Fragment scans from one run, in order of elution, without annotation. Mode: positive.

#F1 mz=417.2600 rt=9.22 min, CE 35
|Product m/z|rel_int|
|---|---|
|175.1064|5|
|285.2580|26|
|289.2183|20|
|374.3442|3|
|381.4112|5|
|383.3968|4|
|392.0569|5|
|394.0654|4|
|395.0537|8|
|399.4429|13|
|400.3505|100|
|401.7813|10|
|404.8893|10|
|408.0042|13|
|408.7489|10|
|410.6606|3|

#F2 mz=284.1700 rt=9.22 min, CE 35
|Product m/z|rel_int|
|---|---|
|129.0925|4|
|156.0368|19|
|248.1830|13|
|262.1793|21|
|262.8464|4|
|266.1649|100|
|267.0760|3|
|274.8969|18|
|275.8660|9|
|277.9201|6|

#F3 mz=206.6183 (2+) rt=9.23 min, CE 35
|Product m/z|rel_int|
|---|---|
|84.0200|8|
|109.9370|4|
|129.0505|11|
|130.0666|4|
|147.0573|12|
|166.6041|4|
|180.1317|12|
|189.0416|56|
|197.9765|100|
|200.1463|4|
|248.1271|9|
|249.1741|18|
|258.1464|8|
|266.2091|25|
|267.2581|3|
|275.1568|3|
|283.5454|6|
|284.1778|52|

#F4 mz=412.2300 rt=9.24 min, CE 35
|Product m/z|rel_int|
|---|---|
|239.2013|3|
|248.0818|16|
|249.1325|25|
|257.1286|10|
|258.1105|12|
|266.1128|100|
|275.2764|19|
|284.1711|38|
|359.3123|5|
|376.2652|14|
|377.2413|26|
|385.9886|3|
|388.4146|4|
|393.7262|13|
|394.3365|79|
|395.2450|22|
|403.4969|14|

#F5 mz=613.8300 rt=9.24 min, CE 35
|Product m/z|rel_int|
|---|---|
|354.2711|16|
|377.3625|11|
|413.2068|9|
|447.5483|14|
|451.4809|14|
|467.6657|28|
|468.4127|48|
|471.5133|11|
|477.5349|9|
|485.8433|15|
|498.8915|15|
|499.6004|48|
|539.2202|33|
|541.2469|13|
|549.1014|14|
|564.4171|38|
|567.6115|10|
|569.5241|50|
|570.6008|19|
|578.3514|11|
|579.2014|12|
|581.8386|22|
|589.3188|10|
|591.0296|10|
|591.6471|32|
|595.8724|100|
|597.1420|43|
|604.4805|51|

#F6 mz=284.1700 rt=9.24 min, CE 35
|Product m/z|rel_int|
|---|---|
|128.9680|6|
|156.0003|16|
|248.1851|12|
|262.1314|29|
|262.7513|9|
|266.1647|100|
|271.7544|3|
|274.8988|18|
|275.8511|10|
|277.9077|11|

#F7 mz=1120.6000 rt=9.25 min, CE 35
|Product m/z|rel_int|
|---|---|
|350.6725|100|
|630.9579|23|
|732.3716|51|
|739.3797|52|
|1075.9475|48|
|1084.8040|19|

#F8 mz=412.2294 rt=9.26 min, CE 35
|Product m/z|rel_int|
|---|---|
|231.1499|3|
|239.2755|5|
|248.1092|15|
|249.1603|27|
|257.1064|14|
|258.2086|14|
|266.2048|100|
|267.1300|4|
|275.1945|22|
|284.1404|36|
|304.1079|3|
|353.6661|3|
|359.3734|5|
|366.0477|4|
|376.2719|16|
|377.2899|34|
|386.1425|3|
|388.9221|5|
|389.9284|6|
|394.2105|84|
|395.2610|23|
|396.4087|5|
|397.3129|6|
|401.4123|3|
|402.6529|29|
|403.4620|20|

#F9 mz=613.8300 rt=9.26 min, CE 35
|Product m/z|rel_int|
|---|---|
|275.3112|25|
|335.1221|15|
|355.3941|22|
|438.8458|22|
|467.8629|54|
|468.4805|30|
|475.4026|15|
|478.5764|54|
|486.3391|45|
|494.2985|13|
|499.2529|56|
|506.4241|29|
|531.2626|18|
|543.3916|10|
|545.6360|57|
|553.2794|16|
|559.9141|60|
|567.1429|15|
|581.5974|49|
|584.4394|20|
|590.6041|58|
|595.4830|100|
|596.4816|100|
|597.5970|64|
|598.4690|50|
|604.1355|46|
|604.9530|76|
|606.0099|49|

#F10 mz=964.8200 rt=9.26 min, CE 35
|Product m/z|rel_int|
|---|---|
|631.5700|25|
|748.7214|26|
|762.1075|8|
|778.8890|100|
|819.9680|12|
|825.8193|25|
|836.5005|8|
|892.1097|31|
|902.6226|18|
|909.9724|26|
|923.2277|15|
|939.0779|25|
|940.4548|11|
|941.6786|38|
|946.4894|14|
|947.4539|21|

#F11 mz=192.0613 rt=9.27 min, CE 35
|Product m/z|rel_int|
|---|---|
|110.0607|13|
|125.1382|4|
|129.0468|11|
|137.9753|3|
|148.1966|9|
|153.0243|5|
|163.9892|8|
|169.1382|7|
|182.9645|100|
|186.0766|20|
|187.1950|5|

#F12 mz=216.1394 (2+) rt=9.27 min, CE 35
|Product m/z|rel_int|
|---|---|
|128.9838|3|
|198.2827|7|
|207.7287|100|
|210.4189|4|
|286.2705|9|
|303.3627|3|
|304.3053|6|

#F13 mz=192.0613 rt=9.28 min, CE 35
|Product m/z|rel_int|
|---|---|
|72.0350|7|
|109.9605|12|
|129.1587|11|
|139.1160|3|
|147.0289|35|
|150.9840|11|
|162.9689|10|
|164.0293|6|
|164.9369|4|
|169.1303|13|
|175.0590|18|
|176.8246|21|
|181.1170|3|
|182.9557|100|
|185.8957|83|
|186.8854|3|

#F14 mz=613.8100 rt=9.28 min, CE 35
|Product m/z|rel_int|
|---|---|
|361.6915|20|
|436.3657|33|
|468.1729|39|
|481.2557|26|
|491.2695|30|
|499.4792|100|
|504.9303|20|
|506.9153|26|
|527.6203|28|
|547.5955|21|
|555.3970|20|
|557.9959|18|
|559.5140|20|
|564.5541|32|
|567.3745|97|
|569.2595|22|
|573.3923|25|
|576.2608|32|
|581.5765|23|
|582.9113|45|
|589.7457|24|
|590.6306|46|
|591.5041|92|
|595.6567|54|
|596.4350|86|
|597.7957|49|
|599.2107|23|
|604.6696|34|

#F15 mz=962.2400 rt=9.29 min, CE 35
|Product m/z|rel_int|
|---|---|
|399.1385|9|
|564.5737|12|
|704.4801|16|
|747.4782|24|
|803.5506|21|
|815.6400|21|
|835.4653|33|
|908.1942|27|
|909.7015|14|
|916.1362|17|
|919.4280|100|
|920.8150|13|
|921.6211|22|
|925.5407|17|
|931.3760|10|
|934.9304|57|
|944.0699|68|
|944.9149|46|

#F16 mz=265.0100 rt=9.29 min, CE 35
|Product m/z|rel_int|
|---|---|
|184.7896|4|
|223.8862|100|
|228.9952|4|
|235.2358|8|
|238.2284|4|
|241.8176|23|
|242.7485|14|
|244.0925|3|
|244.8685|6|
|246.9792|31|
|252.7490|5|
|256.3123|48|
|258.9000|35|

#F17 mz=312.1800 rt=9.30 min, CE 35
|Product m/z|rel_int|
|---|---|
|157.1075|10|
|175.1409|43|
|224.9771|5|
|237.9086|4|
|246.9808|3|
|267.2196|3|
|277.1150|15|
|282.2832|3|
|285.1609|5|
|288.8350|17|
|289.7923|7|
|294.2272|100|
|295.2156|9|
|297.2681|4|
|297.8807|4|
|299.7776|5|
|303.0682|33|
|303.8545|8|
|305.7061|11|

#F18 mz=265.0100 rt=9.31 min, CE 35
|Product m/z|rel_int|
|---|---|
|223.8987|100|
|233.2294|3|
|241.2514|7|
|241.9453|20|
|242.8275|5|
|244.2476|5|
|247.0301|20|
|250.2304|3|
|256.2925|28|

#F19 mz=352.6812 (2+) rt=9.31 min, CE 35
|Product m/z|rel_int|
|---|---|
|295.6718|3|
|335.6253|14|
|344.2604|100|
|346.1889|3|
|576.4214|3|

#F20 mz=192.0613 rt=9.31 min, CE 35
|Product m/z|rel_int|
|---|---|
|83.9081|4|
|84.9123|6|
|110.0255|15|
|114.8848|5|
|128.9945|29|
|130.1184|16|
|134.9497|12|
|138.9641|7|
|147.1779|51|
|148.0743|16|
|150.8927|5|
|155.9200|40|
|156.8097|19|
|161.1746|8|
|163.0125|6|
|163.9159|14|
|175.1440|10|
|175.8020|4|
|180.1791|6|
|183.0793|100|
|183.9628|13|

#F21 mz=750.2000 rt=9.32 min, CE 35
|Product m/z|rel_int|
|---|---|
|481.2947|9|
|529.9428|14|
|592.0422|9|
|594.9274|21|
|604.2207|8|
|610.9085|11|
|660.3148|10|
|678.8928|10|
|680.1804|8|
|683.6498|21|
|693.8958|9|
|695.9490|15|
|696.9187|14|
|703.9019|45|
|704.5877|24|
|711.6137|11|
|713.4374|15|
|714.2347|23|
|719.8768|16|
|721.0120|10|
|722.3632|27|
|726.9620|54|
|731.8121|100|
|732.4874|56|
|733.2825|29|
|734.2612|11|
|735.5083|13|
|741.2151|10|

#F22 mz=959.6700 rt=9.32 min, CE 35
|Product m/z|rel_int|
|---|---|
|404.4695|4|
|512.5983|6|
|541.4927|8|
|551.3823|15|
|594.3681|6|
|653.2464|15|
|663.3932|7|
|676.2451|16|
|678.6531|8|
|715.6558|9|
|719.3981|14|
|722.1365|15|
|796.9375|82|
|840.7217|11|
|913.0616|19|
|923.4039|24|
|928.1467|20|
|930.3477|100|
|941.9586|29|
|948.8174|40|

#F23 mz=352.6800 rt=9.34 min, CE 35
|Product m/z|rel_int|
|---|---|
|335.8311|15|
|344.3398|100|

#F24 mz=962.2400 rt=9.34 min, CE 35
|Product m/z|rel_int|
|---|---|
|498.9558|25|
|602.7362|47|
|765.3458|41|
|790.3818|47|
|812.9517|29|
|834.6258|12|
|909.3155|75|
|939.6044|48|
|943.5677|15|
|944.9045|100|

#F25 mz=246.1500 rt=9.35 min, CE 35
|Product m/z|rel_int|
|---|---|
|101.8500|6|
|119.9924|18|
|129.0269|11|
|156.1213|6|
|171.0959|13|
|176.1949|4|
|180.0529|3|
|201.1873|6|
|209.8395|6|
|210.9810|3|
|215.1896|100|
|217.2268|5|
|218.2367|5|
|224.1870|15|
|225.9833|7|
|227.1442|17|
|229.1135|7|
|238.2291|15|

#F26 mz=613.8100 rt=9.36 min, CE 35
|Product m/z|rel_int|
|---|---|
|468.3377|34|
|486.4380|24|
|499.2703|47|
|517.3088|11|
|535.4197|18|
|543.4762|12|
|566.4326|35|
|567.1557|100|
|567.9979|93|
|569.9955|23|
|572.5309|22|
|574.2679|13|
|578.4122|13|
|581.4727|50|
|582.6501|36|
|583.5372|14|
|584.2637|27|
|590.2274|40|
|590.9982|54|
|591.6448|31|
|595.1838|17|
|596.2745|83|
|597.2134|44|
|598.3872|26|
|599.2562|29|
|600.3239|16|
|604.4538|43|
|605.3913|19|

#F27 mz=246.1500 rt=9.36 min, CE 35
|Product m/z|rel_int|
|---|---|
|74.0400|4|
|101.9053|7|
|119.8848|15|
|129.0421|9|
|130.0918|3|
|171.1837|7|
|200.1551|4|
|206.0968|8|
|213.9680|7|
|215.1641|100|
|222.2739|6|
|223.2239|21|
|224.1961|16|
|226.1338|6|
|227.2467|16|
|229.2257|8|
|230.7783|23|
|231.9275|4|
|233.9670|9|
|234.9739|7|
|239.7642|35|

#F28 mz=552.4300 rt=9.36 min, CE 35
|Product m/z|rel_int|
|---|---|
|275.1805|12|
|390.4429|14|
|432.2899|10|
|471.7490|17|
|479.5778|15|
|493.5657|11|
|499.3006|12|
|501.3102|14|
|506.3323|72|
|507.2485|15|
|508.4505|14|
|517.4301|19|
|519.7727|36|
|521.1479|39|
|525.5385|28|
|528.5701|100|
|529.5772|78|
|530.5252|27|
|531.4144|22|
|533.7015|9|
|534.3375|85|
|535.3238|26|
|536.5290|47|
|537.4228|23|
|538.1368|12|
|540.1146|16|
|542.9177|61|
|544.0190|37|

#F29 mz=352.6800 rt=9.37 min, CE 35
|Product m/z|rel_int|
|---|---|
|343.0973|7|
|344.2487|100|
|344.8821|22|

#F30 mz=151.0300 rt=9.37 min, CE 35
|Product m/z|rel_int|
|---|---|
|109.9012|100|
|127.8340|8|
|130.3896|4|

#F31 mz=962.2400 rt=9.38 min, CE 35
|Product m/z|rel_int|
|---|---|
|273.0570|28|
|456.5513|100|
|588.5482|73|
|727.7953|95|
|823.9929|52|

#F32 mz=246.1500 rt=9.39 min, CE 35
|Product m/z|rel_int|
|---|---|
|73.9681|3|
|101.9153|6|
|119.9368|13|
|129.1104|9|
|171.1163|4|
|196.2135|4|
|215.1777|100|
|216.9651|4|
|219.7555|5|
|222.2375|7|
|224.2192|7|
|226.2582|4|
|227.2001|9|
|228.1028|21|
|228.7711|39|
|231.2386|11|
|231.8915|4|
|232.7688|4|
|238.1820|17|

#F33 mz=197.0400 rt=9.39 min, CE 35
|Product m/z|rel_int|
|---|---|
|84.0348|7|
|89.0054|4|
|111.9827|5|
|128.9177|11|
|130.0196|11|
|138.1542|12|
|146.9614|3|
|154.9387|8|
|156.1589|8|
|169.2002|4|
|173.1728|18|
|176.0687|5|
|178.9336|16|
|180.0246|6|
|182.0849|64|
|183.9892|4|
|186.8881|5|
|187.9221|45|
|190.9710|100|
|191.8898|23|

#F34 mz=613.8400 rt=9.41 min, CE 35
|Product m/z|rel_int|
|---|---|
|225.2175|6|
|468.2292|23|
|499.3405|24|
|503.5014|9|
|540.3919|10|
|543.3868|11|
|546.6023|8|
|553.8802|6|
|560.6304|7|
|566.9367|100|
|568.0295|51|
|576.6533|8|
|577.5013|7|
|579.4250|8|
|581.3334|7|
|582.6482|29|
|584.0722|23|
|585.2668|30|
|586.5518|16|
|590.3096|45|
|591.1552|37|
|595.3565|20|
|596.4188|20|
|597.3836|19|
|598.1294|23|
|599.0078|8|
|604.6963|22|
|605.5191|12|

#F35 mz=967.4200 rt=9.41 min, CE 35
|Product m/z|rel_int|
|---|---|
|311.2670|30|
|417.3166|13|
|567.5556|25|
|572.3350|55|
|652.5402|21|
|686.2127|37|
|763.4352|31|
|828.4336|35|
|885.8211|89|
|920.2570|21|
|921.2552|21|
|931.8591|31|
|937.0437|30|
|948.3696|37|
|949.0554|100|
|949.7903|57|
|950.6097|12|
|956.2927|73|

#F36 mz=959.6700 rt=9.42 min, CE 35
|Product m/z|rel_int|
|---|---|
|270.9012|15|
|636.5233|6|
|705.9327|19|
|714.6963|16|
|765.2620|45|
|797.1119|13|
|805.6868|23|
|856.1512|58|
|866.6411|23|
|868.0779|10|
|887.1298|56|
|892.6476|10|
|913.1834|89|
|916.1223|38|
|928.5590|100|
|941.6518|15|
|943.9451|76|

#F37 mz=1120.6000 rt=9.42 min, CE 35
|Product m/z|rel_int|
|---|---|
|553.6450|26|
|715.2357|15|
|890.2874|11|
|895.3745|14|
|945.5544|70|
|989.9067|100|
|1025.2986|10|

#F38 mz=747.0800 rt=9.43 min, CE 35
|Product m/z|rel_int|
|---|---|
|369.2561|24|
|473.5331|18|
|495.4962|18|
|503.4091|30|
|619.3287|16|
|622.4002|12|
|673.6583|14|
|675.0411|45|
|678.0168|16|
|683.4568|23|
|693.3369|30|
|700.7878|84|
|701.8711|30|
|711.5236|14|
|712.6220|16|
|717.4380|12|
|718.2975|21|
|723.4013|68|
|724.1740|21|
|725.4577|24|
|727.4767|40|
|728.8078|99|
|729.7487|100|
|730.5237|34|
|731.5994|29|
|732.6928|40|
|737.9752|50|
|738.7371|13|

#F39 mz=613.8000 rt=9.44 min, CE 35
|Product m/z|rel_int|
|---|---|
|412.4404|5|
|468.2009|18|
|469.5416|5|
|499.3881|17|
|506.1974|4|
|541.5104|4|
|543.4834|9|
|549.2372|5|
|567.0320|100|
|567.9820|55|
|575.5883|4|
|577.1253|4|
|581.4314|3|
|582.3429|6|
|583.3141|11|
|584.3570|13|
|585.1885|13|
|590.4290|47|
|591.5264|12|
|592.4254|6|
|595.2687|25|
|596.3829|36|
|597.5257|24|
|598.5389|12|
|599.6778|9|
|600.8818|4|
|604.2741|14|
|605.2365|27|

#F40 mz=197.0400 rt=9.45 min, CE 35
|Product m/z|rel_int|
|---|---|
|87.8720|7|
|109.9778|8|
|120.0934|5|
|124.1271|4|
|129.0419|18|
|130.0205|4|
|138.1786|10|
|138.9232|6|
|143.1784|5|
|148.0006|5|
|156.1092|22|
|156.9841|9|
|158.1602|7|
|166.1404|5|
|168.0662|8|
|172.1666|6|
|174.8675|33|
|177.8863|5|
|178.7799|40|
|180.0616|17|
|182.0516|33|
|183.0182|20|
|185.1824|20|
|186.0840|17|
|188.1983|100|
|189.1329|8|
|190.8224|65|

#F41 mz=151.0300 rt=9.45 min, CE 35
|Product m/z|rel_int|
|---|---|
|109.9467|100|
|127.8929|8|

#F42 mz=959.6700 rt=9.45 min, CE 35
|Product m/z|rel_int|
|---|---|
|597.3078|31|
|619.3629|16|
|647.4014|14|
|652.1741|31|
|762.9161|12|
|785.1848|58|
|796.4786|89|
|816.5469|56|
|821.6135|10|
|831.8999|16|
|877.9942|28|
|895.5140|9|
|913.1581|48|
|913.9860|100|
|928.3146|100|
|936.6324|60|
|950.6072|26|

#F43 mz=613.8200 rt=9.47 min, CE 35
|Product m/z|rel_int|
|---|---|
|349.9916|5|
|394.8905|4|
|412.3627|6|
|449.4471|4|
|486.4155|5|
|499.5565|10|
|521.0711|4|
|533.3002|4|
|543.4798|16|
|551.8804|4|
|567.0077|100|
|568.0565|75|
|570.3602|5|
|576.8209|10|
|581.2398|4|
|582.9401|20|
|584.0366|12|
|585.4427|16|
|586.3125|4|
|590.2661|31|
|591.0230|32|
|592.3557|5|
|595.3276|31|
|596.4594|51|
|597.5067|4|
|598.2978|13|
|604.4339|16|
|605.3040|6|

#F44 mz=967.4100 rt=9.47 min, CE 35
|Product m/z|rel_int|
|---|---|
|546.2030|14|
|555.3030|19|
|853.3958|31|
|902.6830|11|
|905.7615|40|
|920.3577|54|
|921.0528|100|
|921.7396|69|
|924.8160|50|
|930.2597|87|
|932.5267|81|
|939.6990|53|
|949.3911|77|
|952.2693|75|
|958.8546|51|

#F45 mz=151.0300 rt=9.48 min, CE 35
|Product m/z|rel_int|
|---|---|
|109.8279|100|
|127.8250|9|
|130.3768|3|

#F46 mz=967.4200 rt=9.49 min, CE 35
|Product m/z|rel_int|
|---|---|
|870.2122|10|
|884.1549|100|
|944.9559|40|
|948.6674|20|

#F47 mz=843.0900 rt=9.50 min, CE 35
|Product m/z|rel_int|
|---|---|
|516.4908|19|
|579.6628|7|
|580.6841|13|
|583.4745|5|
|656.8687|6|
|662.4378|11|
|696.5909|12|
|711.4330|45|
|714.5599|17|
|729.4323|7|
|761.3610|24|
|762.9046|19|
|766.3518|42|
|781.4042|39|
|790.3123|92|
|797.4764|100|
|798.2965|18|
|806.6857|63|
|810.6337|26|
|812.2156|40|
|819.7911|67|
|825.4399|32|
|827.7238|53|
|830.9466|6|
|834.6270|17|

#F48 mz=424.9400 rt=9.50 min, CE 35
|Product m/z|rel_int|
|---|---|
|308.3074|5|
|321.2311|5|
|351.4171|18|
|368.0272|9|
|372.7055|6|
|378.3547|22|
|379.1517|12|
|379.9180|11|
|380.9099|5|
|381.9348|6|
|382.8482|6|
|383.9474|27|
|391.0941|13|
|391.9408|9|
|394.1333|16|
|401.3701|96|
|402.3896|25|
|403.4641|20|
|406.3617|20|
|407.3037|38|
|409.1689|39|
|409.9897|57|
|411.0006|12|
|413.4084|10|
|414.8683|32|
|415.9167|100|
|418.4179|13|
|420.2361|6|

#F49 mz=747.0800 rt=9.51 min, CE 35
|Product m/z|rel_int|
|---|---|
|321.3425|12|
|398.4778|11|
|407.1982|13|
|422.3762|10|
|477.3726|15|
|485.5873|8|
|513.4152|7|
|530.1792|7|
|531.3274|65|
|631.5415|12|
|633.3711|10|
|645.0388|11|
|655.3128|11|
|667.6268|8|
|675.2682|7|
|681.4916|10|
|689.2956|24|
|689.9977|31|
|693.1660|100|
|693.7706|9|
|700.6491|25|
|701.3254|17|
|711.5162|21|
|724.4102|20|
|728.4115|21|
|729.4824|63|
|730.7656|17|
|732.0527|13|

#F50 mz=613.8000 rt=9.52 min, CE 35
|Product m/z|rel_int|
|---|---|
|468.2626|9|
|499.3016|19|
|523.5659|5|
|540.2680|5|
|543.3449|15|
|549.1471|4|
|560.7574|6|
|566.9913|100|
|568.0136|58|
|569.2316|4|
|577.5216|7|
|578.7364|7|
|581.6097|5|
|582.9575|10|
|584.2372|34|
|585.3539|21|
|590.0753|31|
|590.8705|19|
|592.0764|6|
|595.3208|18|
|596.3745|23|
|597.4194|8|
|598.3594|12|
|599.1116|6|
|601.0537|5|
|602.3469|7|
|604.3369|12|
|605.3087|10|

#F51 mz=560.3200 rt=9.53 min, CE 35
|Product m/z|rel_int|
|---|---|
|286.1773|9|
|374.2570|12|
|397.9691|13|
|414.4412|44|
|431.7421|33|
|432.5044|8|
|438.6746|12|
|458.7569|11|
|464.8865|10|
|477.9691|8|
|487.4575|12|
|504.7546|10|
|512.2154|14|
|513.9984|64|
|527.7547|52|
|529.3024|26|
|530.7322|8|
|535.8259|33|
|537.0861|100|
|538.3407|8|
|539.0475|29|
|540.9011|15|
|542.0458|60|
|542.7718|14|
|543.6710|30|
|544.6000|37|
|545.2538|39|
|550.9923|48|

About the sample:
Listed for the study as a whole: food metagenome, blank sample
Acquired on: LTQ-FT (Thermo Fisher Scientific)
This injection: food: Natto; organism: food metagenome
Dataset: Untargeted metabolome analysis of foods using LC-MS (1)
